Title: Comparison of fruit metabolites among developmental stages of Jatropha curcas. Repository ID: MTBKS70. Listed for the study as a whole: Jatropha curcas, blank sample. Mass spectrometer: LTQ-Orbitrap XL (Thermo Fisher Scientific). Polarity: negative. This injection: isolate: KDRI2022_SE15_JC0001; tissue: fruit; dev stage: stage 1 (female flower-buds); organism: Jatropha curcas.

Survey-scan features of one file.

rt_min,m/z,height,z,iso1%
1.19,207.059,1.6e6,-,-
4.39,160.956,1.7e6,-,-
4.53,160.956,1.6e6,-,-
4.68,158.978,6.9e6,-,-
4.68,462.081,1.4e6,1,15
5.01,586.904,1.3e6,-,-
5.03,158.978,9.2e6,1,3
5.03,386.939,8.7e6,1,35
5.03,500.919,5.9e6,1,53
5.03,472.924,1.3e6,-,-
5.06,272.958,1.9e7,1,25
5.11,278.915,3.5e6,1,24
5.11,392.895,2.6e6,-,-
5.11,506.875,1.6e6,-,-
5.14,210.940,6.0e6,1,11
5.14,330.877,1.8e6,1,24
5.14,398.851,1.7e6,-,-
5.17,354.844,1.5e6,1,22
5.20,262.902,6.5e6,1,11
5.20,434.800,2.0e6,1,24
5.23,314.864,5.5e6,1,11
5.23,412.831,1.9e6,1,11
5.26,194.927,1.2e7,-,-
5.26,292.894,1.5e6,-,-
5.29,218.962,2.6e6,1,7
5.29,142.965,2.1e6,-,-
5.29,446.069,2.0e6,1,14
5.31,330.850,2.0e6,-,-
5.34,232.883,4.9e6,-,-
5.34,368.806,1.6e6,-,-
5.34,164.947,1.3e6,-,-
5.37,180.921,7.2e6,-,-
5.37,316.844,2.5e6,-,-
5.37,354.800,1.3e6,-,-
5.40,128.959,6.3e6,-,-
5.40,264.882,3.0e6,-,-
5.40,302.838,2.4e6,-,-
5.43,386.799,1.9e6,-,-
5.46,112.986,1.6e6,-,-
5.49,259.022,1.6e6,-,-
